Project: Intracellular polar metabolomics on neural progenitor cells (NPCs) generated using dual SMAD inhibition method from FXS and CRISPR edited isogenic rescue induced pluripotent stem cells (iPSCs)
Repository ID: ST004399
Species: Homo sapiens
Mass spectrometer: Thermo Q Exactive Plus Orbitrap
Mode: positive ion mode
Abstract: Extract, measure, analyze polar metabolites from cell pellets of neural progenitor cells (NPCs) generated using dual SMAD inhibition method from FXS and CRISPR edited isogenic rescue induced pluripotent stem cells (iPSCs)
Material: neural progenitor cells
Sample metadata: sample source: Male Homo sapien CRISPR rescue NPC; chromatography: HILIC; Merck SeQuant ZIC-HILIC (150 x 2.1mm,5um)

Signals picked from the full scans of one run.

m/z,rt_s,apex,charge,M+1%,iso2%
212.105,381,7.2e4,-,-,-
188.111,381,6.7e4,-,-,-
178.107,381,6.6e4,-,-,-
196.108,381,5.9e4,-,-,-
149.082,381,5.6e4,-,-,-
122.086,381,5.1e4,-,-,-
202.155,381,4.5e4,-,-,-
154.134,383,5.6e5,-,-,-
186.124,383,3.9e5,-,-,-
159.113,383,3.0e5,-,-,-
113.071,383,3.0e5,-,-,-
170.092,383,2.3e5,-,-,-
190.120,383,1.4e5,-,-,-
191.081,383,1.2e5,-,-,-
163.098,383,6.7e4,-,-,-
221.092,383,6.4e4,-,-,-
230.102,383,6.3e4,-,-,-
89.071,383,6.3e4,-,-,-
101.116,383,6.2e4,-,-,-
220.040,383,6.2e4,-,-,-
82.066,383,5.3e4,-,-,-
164.070,383,4.6e4,-,-,-
99.056,384,1.3e5,-,-,-
180.087,384,8.6e4,-,-,-
252.191,384,8.6e4,-,-,-
114.128,384,7.2e4,-,-,-
238.074,384,6.9e4,-,-,-
130.086,386,4.4e5,-,-,-
244.079,386,4.3e5,-,-,-
188.054,386,2.4e5,-,-,-
122.071,386,2.4e5,-,-,-
118.091,386,2.4e5,-,-,-
198.124,386,1.8e5,-,-,-
135.092,386,9.4e4,-,-,-
116.118,386,9.2e4,-,-,-
119.086,386,9.1e4,-,-,-
257.124,386,7.7e4,-,-,-
761.587,386,7.6e4,-,-,-
214.126,386,7.2e4,-,-,-
118.095,386,6.9e4,-,-,-
268.119,386,6.6e4,-,-,-
236.073,386,5.9e4,-,-,-
220.108,386,5.9e4,-,-,-
118.045,386,5.8e4,-,-,-
222.108,387,2.4e5,-,-,-
162.050,387,1.7e5,-,-,-
238.086,387,9.1e4,-,-,-
298.161,387,7.7e4,-,-,-
215.139,387,7.3e4,-,-,-
212.087,387,6.7e4,-,-,-
204.179,387,5.6e4,-,-,-
200.058,387,5.5e4,-,-,-
249.144,388,1.0e5,-,-,-
264.192,388,8.7e4,-,-,-
200.139,388,6.4e4,-,-,-
158.129,390,3.2e5,-,-,-
208.144,390,2.5e5,-,-,-
118.091,390,2.3e5,-,-,-
118.083,390,2.2e5,-,-,-
217.118,390,2.1e5,-,-,-
118.082,390,1.9e5,-,-,-
211.107,390,1.6e5,-,-,-
154.097,390,1.4e5,-,-,-
221.074,390,1.1e5,-,-,-
118.092,390,1.1e5,-,-,-
239.160,390,1.0e5,-,-,-
204.028,390,7.8e4,-,-,-
160.108,390,7.7e4,-,-,-
89.060,390,7.4e4,-,-,-
196.097,390,7.3e4,-,-,-
185.165,390,7.0e4,-,-,-
262.091,390,6.1e4,-,-,-
117.074,391,5.7e5,-,-,-
85.076,391,3.0e5,-,-,-
142.097,391,2.2e5,-,-,-
226.107,391,1.3e5,-,-,-
137.107,391,8.2e4,-,-,-
253.147,391,7.5e4,-,-,-
197.128,393,2.1e5,-,-,-
166.064,393,1.1e5,-,-,-
210.112,393,9.8e4,-,-,-
212.084,393,8.5e4,-,-,-
158.165,393,8.0e4,-,-,-
118.099,393,7.7e4,-,-,-
188.139,393,5.8e4,-,-,-
284.099,394,3.1e5,-,-,-
98.097,394,2.2e5,-,-,-
142.106,394,1.2e5,-,-,-
127.106,394,8.9e4,-,-,-
213.160,394,7.8e4,-,-,-
103.123,394,6.9e4,-,-,-
259.190,394,6.7e4,-,-,-
306.081,396,6.4e5,-,-,-
128.143,396,5.9e4,-,-,-
405.199,396,5.6e4,-,-,-
116.066,397,7.4e5,-,-,-
203.102,397,1.0e5,-,-,-
270.144,397,8.9e4,-,-,-
197.092,397,8.3e4,-,-,-
248.233,397,7.4e4,-,-,-
